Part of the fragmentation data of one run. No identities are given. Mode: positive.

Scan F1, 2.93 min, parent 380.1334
Intense, 25-100%	349.141; 363.119; 363.157; 380.135
Moderate, 5-25%	303.098; 303.134; 307.130; 318.135; 319.166; 320.115; 320.153; 321.109; 321.145; 331.128; 334.131; 335.124; 335.162; 336.142; 345.146; 348.153; 349.105; 362.121; 362.163; 362.199; 363.195

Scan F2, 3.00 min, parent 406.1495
Intense, 25-100%	333.144; 343.128; 347.124; 361.139; 375.116; 375.154; 389.131; 389.173; 406.149
Moderate, 5-25%	273.122; 303.133; 305.113; 315.130; 317.148; 319.129; 329.110; 331.129; 333.107; 346.130; 347.161; 357.106; 357.146; 361.177; 362.122; 362.165; 363.155; 371.120; 379.148

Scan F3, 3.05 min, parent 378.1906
Intense, 25-100%	378.192
Faint, 0-5%	209.063; 285.131; 301.116; 314.138; 319.131; 333.146; 333.182; 346.132; 346.170; 347.125; 347.164; 360.146; 360.183; 361.095; 361.141; 361.177; 362.125

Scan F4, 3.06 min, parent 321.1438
Intense, 25-100%	321.145
Moderate, 5-25%	289.118; 303.133
Faint, 0-5%	124.075; 217.084; 231.112; 247.111; 257.118; 258.111; 259.143; 260.091; 260.128; 261.092; 261.124; 271.107; 275.101; 275.137; 276.123; 277.119; 277.153; 279.132; 289.083; 289.154; 293.115; 293.149; 303.097; 303.171; 304.118

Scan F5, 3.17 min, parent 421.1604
Intense, 25-100%	389.137; 403.145; 403.188

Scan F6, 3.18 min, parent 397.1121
Intense, 25-100%	292.119; 302.101; 306.095; 320.112; 324.107; 334.128; 338.121; 348.107; 352.140; 362.124; 366.118; 366.154; 380.129; 380.175
Moderate, 5-25%	246.112; 274.108; 278.102; 288.087; 306.133; 316.117; 318.133; 324.145; 334.092; 348.144; 352.176; 362.159; 379.150; 380.207

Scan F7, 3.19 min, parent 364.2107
Intense, 25-100%	364.212
Moderate, 5-25%	333.144
Faint, 0-5%	291.134; 305.113; 305.150; 319.129; 333.108; 346.164; 347.123; 347.161

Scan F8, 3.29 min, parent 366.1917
Intense, 25-100%	366.193
Moderate, 5-25%	335.126; 349.141; 349.178
Faint, 0-5%	246.113; 275.104; 289.120; 292.154; 293.115; 293.152; 303.132; 305.152; 306.172; 307.132; 307.169; 317.115; 317.150; 318.098; 321.147; 321.184; 322.129; 325.142; 331.130; 334.132; 335.164; 348.145; 348.183; 350.125

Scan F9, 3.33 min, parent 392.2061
Intense, 25-100%	392.206
Faint, 0-5%	361.140; 375.157

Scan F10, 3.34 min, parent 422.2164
Intense, 25-100%	422.219
Moderate, 5-25%	404.208
Faint, 0-5%	192.100; 368.184; 376.212; 386.195; 404.133

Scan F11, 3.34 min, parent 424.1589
Intense, 25-100%	60.062; 78.973; 130.859; 197.095; 271.338; 346.129; 347.158; 351.118; 360.106; 364.105; 365.133; 378.117; 378.194; 379.152; 380.137; 392.138; 393.168; 406.187; 406.226; 407.143; 407.185; 411.686
Moderate, 5-25%	60.070; 149.059; 235.077; 262.150

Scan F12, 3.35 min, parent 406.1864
Intense, 25-100%	333.144; 347.124; 347.160; 361.136; 361.176; 375.117; 375.157; 389.133; 389.170
Moderate, 5-25%	50.020; 64.991; 64.996; 68.946; 95.088; 124.125; 124.133; 127.103; 131.128; 141.927; 141.944; 210.123; 343.128

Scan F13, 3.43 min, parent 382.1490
Intense, 25-100%	322.129; 350.126; 364.136; 364.179; 365.172; 382.152
Moderate, 5-25%	248.129; 304.120; 306.135; 308.114; 308.150; 309.146; 318.135; 322.094; 322.164; 323.163; 332.115; 336.146; 336.183; 337.145; 346.129; 346.168; 350.164; 351.122; 351.158; 364.214; 365.136; 365.209

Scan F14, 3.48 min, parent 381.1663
Intense, 25-100%	381.164
Moderate, 5-25%	349.140; 363.155

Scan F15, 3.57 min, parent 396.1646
Intense, 25-100%	336.181; 364.140; 378.154; 378.191; 396.167
Moderate, 5-25%	318.098; 318.133; 322.166; 332.149; 336.144; 346.134; 350.159

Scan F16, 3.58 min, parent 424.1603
Intense, 25-100%	51.988; 52.897; 57.085; 70.071; 70.974; 71.065; 78.962; 79.016; 103.079; 125.917; 161.804; 169.975; 179.187; 201.092; 208.897; 210.113; 221.853; 226.777; 237.942; 285.014; 363.145; 364.099; 407.184

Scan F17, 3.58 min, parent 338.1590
Intense, 25-100%	265.120; 279.134; 293.150; 294.131; 307.130; 307.173; 321.144; 322.127; 338.162
Moderate, 5-25%	142.097; 196.097; 210.158; 220.097; 251.107; 261.126; 262.106; 275.131; 276.121; 279.102; 280.118; 289.120; 293.116; 297.146; 307.096; 311.094; 311.129; 321.110; 321.184

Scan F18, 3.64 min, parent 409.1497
Intense, 25-100%	409.154
Moderate, 5-25%	377.136
Faint, 0-5%	61.937; 65.036; 145.020; 145.967; 151.196; 189.180; 206.846; 207.101; 258.044

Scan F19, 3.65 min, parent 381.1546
Intense, 25-100%	363.156

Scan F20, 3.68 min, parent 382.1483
Intense, 25-100%	364.141; 382.143
Moderate, 5-25%	322.131; 350.126; 365.177

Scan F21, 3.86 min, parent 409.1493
Intense, 25-100%	409.155
Moderate, 5-25%	335.124; 349.141; 363.157; 377.136; 377.173; 391.150; 391.193

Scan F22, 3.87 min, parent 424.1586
Intense, 25-100%	86.936; 119.887; 138.932; 143.880; 164.819; 224.210; 236.277; 299.127; 308.150; 318.349; 371.324

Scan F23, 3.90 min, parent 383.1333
Intense, 25-100%	364.140; 383.128
Moderate, 5-25%	194.993; 209.116; 264.121; 266.139; 276.124; 290.103; 300.769; 304.118; 304.147; 308.113; 308.148; 320.150; 322.130; 323.126; 332.146; 333.145; 336.143; 347.161; 350.086; 350.119; 350.160; 350.197; 351.159; 364.176; 364.211; 365.173

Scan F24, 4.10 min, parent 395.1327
Intense, 25-100%	395.128
Moderate, 5-25%	363.158; 377.126; 377.172
Faint, 0-5%	78.103; 181.228; 235.151; 307.122; 321.110; 321.145; 335.123; 335.161; 349.140; 349.179; 351.142; 351.194; 352.286; 363.121; 363.196; 367.155; 377.212

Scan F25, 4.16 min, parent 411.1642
Intense, 25-100%	411.162
Moderate, 5-25%	74.878; 103.003; 129.848; 204.073; 215.015; 249.115; 303.114; 347.282; 362.441; 404.461

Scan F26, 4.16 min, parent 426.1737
Intense, 25-100%	60.078; 80.083; 81.113; 94.002; 117.018; 119.861; 142.086; 222.922; 285.110; 348.183; 352.138; 352.176; 366.075; 367.130; 377.131; 399.151; 408.201

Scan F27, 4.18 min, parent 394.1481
Intense, 25-100%	363.117; 363.158

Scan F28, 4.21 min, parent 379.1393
Intense, 25-100%	379.139
Moderate, 5-25%	347.159

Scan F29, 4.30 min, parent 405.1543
Intense, 25-100%	345.143; 373.138; 387.152; 387.191

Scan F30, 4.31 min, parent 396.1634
Intense, 25-100%	305.114; 308.148; 319.127; 337.140; 351.158; 365.138; 365.169; 379.149; 379.187; 396.168
Moderate, 5-25%	54.896; 73.932; 104.883; 107.885; 117.057; 151.832; 204.134; 219.101; 243.015; 261.948; 267.102; 295.134; 323.125; 333.147; 337.176; 346.058; 347.122; 369.137

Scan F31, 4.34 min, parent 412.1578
Intense, 25-100%	60.039; 105.919; 136.076; 150.930; 159.046; 163.052; 205.001; 208.132; 236.148; 253.123; 267.336; 279.141; 283.093; 283.241; 335.128; 353.142; 366.155; 367.157; 380.133; 380.180; 394.150; 394.225; 395.190

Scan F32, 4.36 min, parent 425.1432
Intense, 25-100%	53.074; 62.958; 67.932; 68.954; 113.969; 161.112; 259.153; 289.961; 300.320; 335.110; 348.244; 369.938; 386.689; 398.433

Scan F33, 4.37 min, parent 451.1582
Intense, 25-100%	451.164
Moderate, 5-25%	373.135; 391.152; 405.160; 419.143
Faint, 0-5%	68.945; 87.968; 151.827; 185.033; 252.799; 255.100; 283.128; 299.744; 333.871; 345.135; 355.120; 382.338; 401.134

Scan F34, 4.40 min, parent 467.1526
Intense, 25-100%	467.147
Moderate, 5-25%	420.239
Faint, 0-5%	65.019; 114.031; 123.887; 124.971; 135.134; 149.962; 150.911; 191.029; 222.806; 307.840; 325.021; 341.256; 357.435; 395.983; 424.147

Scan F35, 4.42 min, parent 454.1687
Intense, 25-100%	59.065; 95.855; 106.087; 137.050; 142.934; 217.273; 346.766; 360.895; 391.158; 419.188

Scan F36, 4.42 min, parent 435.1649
Intense, 25-100%	68.903; 75.046; 122.841; 137.027; 180.846; 212.009; 284.777; 333.147; 361.142; 366.141; 374.933; 375.153; 391.138; 403.147; 403.189; 417.159; 417.203
Moderate, 5-25%	57.003; 69.052; 73.874; 79.945; 97.134; 193.900; 341.746

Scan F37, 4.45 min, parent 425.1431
Intense, 25-100%	65.009; 71.901; 72.964; 115.045; 126.009; 149.897; 190.998; 208.982; 316.782; 363.140

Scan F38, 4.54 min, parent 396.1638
Intense, 25-100%	265.123; 273.114; 305.117; 319.135; 323.130; 323.165; 333.151; 337.145; 351.157; 365.139; 365.174; 379.150; 379.189
Moderate, 5-25%	51.967; 66.978; 79.096; 139.126; 183.962; 223.136; 255.154; 269.081; 295.134; 297.148; 305.151; 305.294; 317.144; 332.029; 382.065

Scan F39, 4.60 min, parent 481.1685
Intense, 25-100%	481.172
Moderate, 5-25%	365.678
Faint, 0-5%	88.121; 94.864; 220.075; 275.832; 309.284; 449.162; 475.701

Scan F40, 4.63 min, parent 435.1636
Intense, 25-100%	102.001; 135.166; 139.075; 153.186; 153.875; 166.833; 175.122; 319.167; 357.143; 361.141; 371.991; 375.110; 375.155; 375.194; 385.140; 389.174; 391.139; 403.105; 403.149; 403.190; 417.117; 417.161; 417.207
Moderate, 5-25%	56.068; 62.985; 101.866; 223.759

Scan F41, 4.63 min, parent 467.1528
Intense, 25-100%	467.147
Faint, 0-5%	60.970; 65.998; 110.084; 127.121; 149.996; 171.959; 174.159; 174.846; 187.997; 309.970; 312.351; 337.141; 349.705; 397.993

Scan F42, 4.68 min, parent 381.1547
Intense, 25-100%	381.156
Moderate, 5-25%	307.134; 321.145; 349.141; 363.157
Faint, 0-5%	69.068; 73.014; 164.966; 187.233; 204.036; 204.939; 211.111; 216.099; 226.988; 285.868; 286.109; 286.333; 306.132; 307.170; 319.114; 320.114; 321.182; 335.132; 335.167; 349.092; 349.180; 353.143; 363.109

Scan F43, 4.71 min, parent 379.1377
Intense, 25-100%	379.135
Moderate, 5-25%	319.130; 347.122; 347.162
Faint, 0-5%	92.879; 110.012; 129.069; 163.074; 164.795; 168.064; 241.087; 260.127; 264.122; 268.188; 291.136; 305.115; 305.150; 315.127; 319.167; 329.112; 333.135; 334.129; 335.112; 337.144; 351.157; 361.135; 361.176

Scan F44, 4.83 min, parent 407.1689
Intense, 25-100%	407.174
Moderate, 5-25%	333.143; 347.158; 361.176; 363.138; 375.155; 389.172
Faint, 0-5%	232.095; 257.116; 269.083; 283.133; 287.129; 301.108; 301.144; 305.108; 311.129; 315.090; 329.108; 329.144; 343.156; 345.134; 347.119; 357.144; 361.131; 375.111; 375.195; 389.124; 389.212

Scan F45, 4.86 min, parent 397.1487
Intense, 25-100%	114.091; 323.126; 333.142; 337.146; 351.161; 365.172; 379.154
Moderate, 5-25%	115.094; 191.070; 201.090; 209.164; 212.091; 226.189; 245.115; 277.106; 301.106; 306.132; 309.150; 315.129; 319.122; 323.164; 333.271; 333.771; 347.162; 365.089; 365.135; 369.139; 379.190

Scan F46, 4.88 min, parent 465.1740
Intense, 25-100%	391.149; 405.164; 433.154; 447.167

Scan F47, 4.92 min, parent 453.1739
Intense, 25-100%	51.068; 55.970; 59.933; 78.875; 92.905; 106.111; 112.878; 149.989; 181.836; 186.216; 344.249; 393.114; 413.879; 421.115; 435.127; 438.073

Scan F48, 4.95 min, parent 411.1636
Intense, 25-100%	411.166
Moderate, 5-25%	337.181; 351.158; 367.136; 379.148; 393.164
Faint, 0-5%	66.011; 85.102; 116.842; 164.955; 182.003; 190.817; 194.938; 202.118; 218.907; 232.246; 291.134; 317.266; 337.142; 337.747; 339.162; 347.123; 365.177; 379.193; 393.210

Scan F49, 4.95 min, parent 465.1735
Intense, 25-100%	293.110; 325.146; 358.930; 363.152; 369.133; 373.139; 377.156; 387.158; 389.121; 401.134; 401.176; 403.135; 403.177; 405.122; 415.152; 421.147; 421.192; 423.154; 433.111; 433.157; 433.201; 437.203; 446.179; 447.126; 447.170
Moderate, 5-25%	109.101; 358.168; 415.194

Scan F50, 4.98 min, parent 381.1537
Intense, 25-100%	381.150
Moderate, 5-25%	257.115; 285.111; 289.114; 303.120; 307.134; 321.143; 335.159; 337.125; 349.140; 349.177; 363.150
Faint, 0-5%	109.064; 229.085; 243.100; 243.137; 247.096; 261.111; 264.123; 271.096; 275.128; 321.106; 321.181; 331.125; 336.146; 349.052; 353.172; 363.196

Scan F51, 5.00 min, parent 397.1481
Intense, 25-100%	177.090; 217.085; 217.121; 231.101; 255.101; 259.096; 269.117; 273.113; 287.092; 295.133; 301.107; 305.114; 319.121; 323.126; 323.162; 333.136; 333.271; 333.772; 337.105; 337.140; 337.179; 347.120; 351.165; 365.141; 365.178; 369.173; 379.153; 379.198

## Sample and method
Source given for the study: environmental samples
Instrument: Q Exactive
Study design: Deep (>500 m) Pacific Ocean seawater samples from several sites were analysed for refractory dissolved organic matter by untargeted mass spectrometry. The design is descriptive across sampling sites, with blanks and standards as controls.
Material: deep seawater dissolved organic matter
Setting: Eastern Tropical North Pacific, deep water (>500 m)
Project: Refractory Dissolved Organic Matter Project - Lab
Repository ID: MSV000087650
